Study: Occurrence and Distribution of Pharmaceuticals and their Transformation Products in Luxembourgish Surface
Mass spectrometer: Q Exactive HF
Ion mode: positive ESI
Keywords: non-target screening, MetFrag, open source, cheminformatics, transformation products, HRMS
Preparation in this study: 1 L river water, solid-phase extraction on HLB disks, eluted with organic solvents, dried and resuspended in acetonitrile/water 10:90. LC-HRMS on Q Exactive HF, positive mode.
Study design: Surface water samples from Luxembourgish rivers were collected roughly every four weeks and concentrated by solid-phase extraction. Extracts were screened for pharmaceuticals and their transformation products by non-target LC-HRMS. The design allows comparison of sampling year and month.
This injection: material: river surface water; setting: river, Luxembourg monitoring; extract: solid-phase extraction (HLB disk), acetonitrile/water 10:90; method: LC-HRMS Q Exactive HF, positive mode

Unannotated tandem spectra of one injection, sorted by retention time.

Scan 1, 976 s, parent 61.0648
61.0108 5
61.0398 377
61.0479 128
61.0649 999

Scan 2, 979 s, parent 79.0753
61.0108 363
62.0186 90
62.9900 33
63.9978 999

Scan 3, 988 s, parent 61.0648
61.0398 334
61.0649 999
61.0871 7

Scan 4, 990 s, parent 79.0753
61.0108 377
62.0185 92
62.9899 45
63.9978 999

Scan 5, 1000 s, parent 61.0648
61.0397 351
61.0649 999
61.0871 8

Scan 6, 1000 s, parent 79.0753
61.0107 349
62.0185 81
62.9900 29
63.9978 999

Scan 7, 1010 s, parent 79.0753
61.0107 329
62.0186 72
62.9900 42
63.9978 999

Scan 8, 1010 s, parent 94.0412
53.0388 16
54.0727 13
65.0385 17
66.0464 166
94.0413 999

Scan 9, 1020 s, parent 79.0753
61.0108 338
62.0186 84
62.9901 38
63.9978 999

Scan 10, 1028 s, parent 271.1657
95.0854 43
119.0854 38
151.1480 38
211.1479 77
225.1635 62
229.1582 44
253.1214 54
253.1580 49
253.1948 49
271.1669 999

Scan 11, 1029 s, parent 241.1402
81.0698 52
121.1013 54
161.0599 48
163.1483 67
181.1227 48
181.1590 73
195.1168 51
223.1119 51
223.1483 66
241.1409 999

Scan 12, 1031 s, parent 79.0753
61.0107 350
62.0185 82
62.9900 27
63.9978 999

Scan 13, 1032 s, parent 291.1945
83.0491 164
111.0804 550
151.0753 999
189.1273 378
207.1379 792
231.1380 175
245.1536 208
273.1469 245
273.1842 381
291.1930 830

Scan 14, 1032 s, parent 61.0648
61.0398 290
61.0649 999
61.0870 6

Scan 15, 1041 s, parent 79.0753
61.0107 352
62.0186 80
62.9898 35
63.9978 999

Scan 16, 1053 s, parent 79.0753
61.0107 321
62.0185 70
62.9899 29
63.9978 999

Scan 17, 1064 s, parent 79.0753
61.0107 362
62.0186 91
62.9900 25
63.9978 999

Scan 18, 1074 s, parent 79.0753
61.0107 318
62.0185 86
62.9900 31
63.9978 999

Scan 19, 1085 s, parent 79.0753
61.0107 334
62.0186 81
62.9900 30
63.9978 999

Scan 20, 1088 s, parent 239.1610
72.0808 59
89.0598 114
95.0856 73
179.1066 87
183.1169 82
197.1324 90
221.1533 102
225.0427 98
225.0657 73
239.1618 999

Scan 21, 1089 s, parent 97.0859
55.0179 581
55.0544 644
67.0542 446
69.0447 999
69.0699 647
79.0541 781

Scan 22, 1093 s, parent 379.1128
90.9766 30
142.9385 361
311.1257 999

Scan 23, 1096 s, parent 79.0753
61.0107 367
62.0186 65
62.9900 28
63.9978 999

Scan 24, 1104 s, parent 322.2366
106.9774 327
112.0757 953
112.1099 336
127.9970 294
134.0576 999
210.8783 415
211.1302 994
237.7798 349
304.2346 638
322.2361 499

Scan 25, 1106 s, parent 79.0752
61.0107 326
62.0186 81
62.9900 33
63.9978 999

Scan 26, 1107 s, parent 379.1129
90.9765 32
142.9384 368
311.1256 999

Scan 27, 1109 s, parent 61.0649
61.0398 196
61.0649 999

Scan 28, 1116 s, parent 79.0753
61.0107 319
62.0186 84
62.9900 48
63.9978 999

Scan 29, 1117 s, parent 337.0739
95.0854 85
107.0855 77
109.1007 55
119.0853 64
208.2283 86
301.2150 63
319.1709 110
319.1894 59
319.2242 112
337.0740 999

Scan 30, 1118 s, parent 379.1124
90.9767 29
142.9384 344
311.1256 999

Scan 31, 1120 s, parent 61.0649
61.0398 210
61.0649 999
61.0870 6

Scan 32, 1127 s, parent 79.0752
61.0107 332
62.0185 76
62.9900 32
63.9978 999

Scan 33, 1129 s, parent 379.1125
90.9766 28
142.9385 346
311.1257 999

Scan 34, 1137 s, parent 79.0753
61.0108 349
62.0186 74
62.9899 25
63.9978 999

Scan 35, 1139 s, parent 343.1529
105.0333 56
142.9386 96
163.0752 88
240.2318 999
311.1259 84
325.2163 34

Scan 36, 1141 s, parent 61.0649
61.0398 210
61.0649 999
61.0871 6

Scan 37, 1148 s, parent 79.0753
61.0107 346
62.0185 69
62.9900 38
63.9978 999

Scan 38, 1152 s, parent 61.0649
61.0398 183
61.0649 999

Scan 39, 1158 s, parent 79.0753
61.0108 352
62.0186 55
62.9900 47
63.9978 999

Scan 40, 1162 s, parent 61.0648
61.0397 170
61.0649 999
61.0842 130

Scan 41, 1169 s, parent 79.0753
61.0108 368
62.0186 67
62.9900 29
63.9978 999

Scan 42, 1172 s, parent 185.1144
52.9077 54
61.9544 46
69.0699 53
83.0854 61
128.1597 48
139.0421 54
143.0856 82
157.1013 136
178.9389 47
185.1150 999

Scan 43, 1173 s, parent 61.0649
61.0398 187
61.0649 999
61.0842 133

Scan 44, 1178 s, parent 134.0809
56.0496 126
57.0336 162
77.0951 57
86.0600 179
104.0707 136
116.0706 274
134.0810 999

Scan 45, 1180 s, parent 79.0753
61.0107 352
62.0186 80
62.9900 28
63.9978 999

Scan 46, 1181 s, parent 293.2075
79.0393 141
81.0697 251
95.0854 233
135.1169 134
142.9749 145
175.1481 197
209.2310 277
219.1157 124
275.1989 303
293.2089 999

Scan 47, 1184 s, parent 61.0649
61.0397 153
61.0649 999
61.0842 153

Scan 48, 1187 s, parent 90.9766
65.0386 999
73.0841 456
82.9356 186

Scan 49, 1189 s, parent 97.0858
55.0180 480
56.0496 999
58.0393 569
69.0447 568
73.0543 521
79.0544 632

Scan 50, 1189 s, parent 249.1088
81.0700 25
129.0698 30
133.1012 25
150.0678 71
160.1247 30
161.0960 519
176.1196 35
189.1640 45
231.1741 119
249.1095 999

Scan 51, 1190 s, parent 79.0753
61.0108 342
62.0185 88
62.9899 31
63.9978 999
66.5248 22

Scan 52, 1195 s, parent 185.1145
58.0462 37
114.9611 43
139.0419 63
157.1013 45
185.1148 999

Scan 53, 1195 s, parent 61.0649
61.0397 153
61.0649 999
61.0842 174

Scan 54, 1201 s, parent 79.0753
61.0108 345
62.0186 56
62.9900 38
63.9978 999

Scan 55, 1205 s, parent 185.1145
57.0337 35
59.8901 35
94.9904 39
110.0862 40
125.0072 37
139.0422 72
153.0524 40
157.1011 79
160.1385 37
185.1148 999

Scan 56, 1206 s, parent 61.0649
61.0397 170
61.0649 999
61.0842 187

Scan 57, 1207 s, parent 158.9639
60.9278 20
90.9766 999
98.9840 22
112.9563 37
131.0853 46
131.1178 388

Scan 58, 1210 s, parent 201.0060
64.0722 269
82.0118 266
108.9592 966
122.9751 439
145.1008 645
154.9646 999
159.1169 592

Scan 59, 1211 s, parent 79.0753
61.0107 362
62.0186 85
62.9900 34
63.9978 999

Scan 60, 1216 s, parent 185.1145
84.0842 41
85.9866 45
92.0691 40
108.0072 45
124.1335 42
139.0420 55
139.8611 41
143.0855 74
157.1010 45
185.1147 999

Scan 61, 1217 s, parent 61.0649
61.0398 160
61.0649 999
61.0842 230

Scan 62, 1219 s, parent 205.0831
57.0700 64
71.0603 101
83.0163 59
90.9767 123
149.0231 219
149.1324 130
167.1417 67
187.1118 90
205.0836 999

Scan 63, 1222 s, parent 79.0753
61.0107 303
62.0186 89
62.9901 40
63.9978 999

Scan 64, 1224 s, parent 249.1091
118.0778 18
133.1009 20
150.0675 51
160.1248 19
161.0960 316
176.1196 23
189.1638 18
203.1422 17
231.1745 44
249.1093 999

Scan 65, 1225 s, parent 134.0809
56.0497 61
57.0337 94
86.0602 100
104.0707 74
109.0234 51
116.0704 252
134.0809 999

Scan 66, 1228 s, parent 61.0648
61.0397 162
61.0649 999
61.0842 246

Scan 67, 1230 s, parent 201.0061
54.9941 322
57.0700 443
61.9058 378
95.8676 346
108.9591 951
114.0548 351
154.9645 999
159.1168 512

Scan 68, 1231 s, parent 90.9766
65.0387 999
71.0581 303
73.0839 352
90.9766 581

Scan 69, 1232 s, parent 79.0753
61.0108 358
62.0186 76
62.9899 32
63.9978 999

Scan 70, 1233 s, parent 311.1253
142.9386 999
311.1259 425

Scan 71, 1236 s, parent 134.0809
54.9664 61
56.0495 97
57.0337 182
86.0601 177
104.0706 156
107.0150 77
116.0706 246
134.0810 999

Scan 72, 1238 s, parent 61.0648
61.0397 165
61.0649 999
61.0842 228

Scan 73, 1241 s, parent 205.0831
71.0604 72
90.9768 58
121.1013 57
135.1172 70
145.1015 60
149.0232 81
159.1166 61
166.8446 65
174.1414 58
205.0836 999

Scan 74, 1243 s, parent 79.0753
61.0107 369
62.0186 76
62.9900 34
63.6349 21
63.9978 999
79.0751 22

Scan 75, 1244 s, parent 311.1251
90.9767 23
142.9385 999
184.8890 28
206.7994 54
311.1257 454

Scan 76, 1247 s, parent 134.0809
56.0496 98
57.0336 164
58.0615 62
66.0557 62
71.9355 65
86.0598 165
87.0440 66
104.0706 153
116.0707 153
134.0810 999

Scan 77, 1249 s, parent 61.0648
57.9314 5
58.0224 6
61.0649 999

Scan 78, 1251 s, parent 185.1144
66.9466 34
148.0084 39
185.1147 999

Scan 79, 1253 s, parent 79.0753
55.0294 23
61.0107 331
62.0186 69
62.9900 42
63.9978 999
74.0964 20

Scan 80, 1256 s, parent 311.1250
90.9766 42
135.0440 29
142.9385 999
161.0961 46
184.8888 30
211.8457 24
311.1257 436

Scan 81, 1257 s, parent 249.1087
110.1076 14
118.0778 15
150.0675 44
160.1248 18
161.0959 317
175.1114 16
176.1191 16
193.1217 17
231.1741 53
249.1093 999

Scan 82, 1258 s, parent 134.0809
56.0495 126
57.0336 130
86.0599 157
104.0704 120
116.0707 166
134.0811 999

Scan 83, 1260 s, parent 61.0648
61.0398 187
61.0649 999
61.0842 303

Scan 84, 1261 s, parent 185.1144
87.9718 31
106.9640 30
185.1147 999

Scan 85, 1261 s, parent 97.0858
56.0497 546
67.0542 524
69.0448 829
79.0541 999

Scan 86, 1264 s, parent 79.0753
51.1953 21
61.0108 320
62.0185 64
62.9900 35
63.9978 999
64.7851 21
73.6335 20
77.0421 20

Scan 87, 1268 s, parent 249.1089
118.0777 21
133.1012 23
150.0673 44
161.0960 321
176.1191 23
189.1269 13
209.1479 37
223.0196 11
231.1739 26
249.1093 999

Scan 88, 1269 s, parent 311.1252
90.9767 23
142.9384 999
184.8887 52
311.1257 461

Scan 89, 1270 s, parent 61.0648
61.0398 183
61.0649 999
61.0842 334

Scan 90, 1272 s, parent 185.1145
127.9231 34
185.1148 999

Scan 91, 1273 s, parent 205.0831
50.9461 52
67.0398 49
70.9812 58
71.0604 102
90.9765 63
116.1074 73
182.2368 76
205.0835 999

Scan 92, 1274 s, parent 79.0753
61.0108 358
62.0185 88
62.9901 32
63.9978 999

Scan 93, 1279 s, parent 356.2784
62.9384 69
82.9450 80
103.0192 77
161.0961 339
176.1199 116
177.0908 181
240.0273 999
249.1849 320

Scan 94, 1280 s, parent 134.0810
57.0336 125
73.9100 67
77.0346 61
84.0581 62
86.0600 193
104.0705 163
116.0704 313
134.0811 999

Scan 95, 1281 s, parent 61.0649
61.0397 177
61.0649 999
61.0842 380

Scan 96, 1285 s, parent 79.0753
61.0108 382
62.0186 58
62.9899 63
63.9978 999

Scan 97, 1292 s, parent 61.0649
61.0397 194
61.0649 999
61.0842 356

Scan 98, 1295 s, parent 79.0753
60.4716 20
61.0107 381
62.0186 62
62.9899 22
63.9978 999
64.0350 20
65.8867 21

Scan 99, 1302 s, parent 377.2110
57.0700 39
90.9767 101
108.0340 33
117.0310 999
180.9927 32
218.8120 35
240.0273 141
241.0308 512
301.3358 34
377.2144 485

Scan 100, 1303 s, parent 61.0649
61.0397 176
61.0649 999
61.0842 390

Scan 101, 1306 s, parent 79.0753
61.0107 319
61.7359 20
62.0185 79
62.9900 46
63.9978 999
73.7772 20

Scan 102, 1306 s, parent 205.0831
111.1459 70
149.0237 97
205.0833 999

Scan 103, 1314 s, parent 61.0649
61.0398 186
61.0649 999
61.0843 382

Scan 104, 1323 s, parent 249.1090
118.0775 27
133.1008 19
140.0687 12
150.0674 52
161.0959 320
176.1199 31
193.1223 19
231.1373 13
231.1744 38
249.1093 999

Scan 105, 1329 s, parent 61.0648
61.0397 204
61.0649 999
61.0842 382

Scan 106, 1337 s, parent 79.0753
57.5612 22
61.0108 325
62.0186 83
62.9901 36
63.9978 999

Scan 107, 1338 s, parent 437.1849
90.9766 439
301.2107 999

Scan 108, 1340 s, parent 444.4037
62.0331 34
74.0963 453
75.9499 35
90.9766 129
93.0662 37
158.9642 67
174.0490 36
240.0275 999
243.9460 35
308.0142 98

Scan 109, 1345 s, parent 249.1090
85.0786 13
118.0779 14
133.1011 16
150.0674 43
160.1250 20
161.0960 345
176.1195 26
231.1743 37
235.2564 12
249.1094 999

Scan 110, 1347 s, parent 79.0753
50.3537 22
53.9761 21
61.0107 371
62.0186 69
62.9900 28
63.1470 21
63.9978 999
70.6614 22

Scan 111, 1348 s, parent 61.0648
61.0397 194
61.0649 999
61.0842 419

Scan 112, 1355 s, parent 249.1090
89.9792 12
98.0482 14
118.0775 13
150.0674 52
161.0960 327
176.1196 37
193.1227 14
231.1743 27
249.1093 999

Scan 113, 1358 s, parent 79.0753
50.0502 21
50.8722 24
51.1601 23
52.2107 22
55.5433 25
61.0108 406
62.0185 90
62.9901 30
63.9978 999

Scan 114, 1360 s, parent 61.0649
53.0654 10
53.4024 10
57.1106 11
61.0649 999

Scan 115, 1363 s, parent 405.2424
64.9775 36
116.0229 30
117.0310 581
139.0109 34
405.2454 999

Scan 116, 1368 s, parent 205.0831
66.9765 50
69.9357 50
74.1047 48
77.0770 55
87.0441 71
116.1071 70
119.0538 49
149.0230 57
158.9754 50
205.0835 999

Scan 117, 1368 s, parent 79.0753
53.9100 23
61.0107 276
62.0186 77
62.9900 39
63.0051 26
63.9978 999
67.8364 27

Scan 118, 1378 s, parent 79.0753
50.3733 29
54.4124 26
59.8652 26
61.0108 364
62.0186 92
62.9900 30
63.9978 999
68.0760 29
70.9786 25
76.8281 26
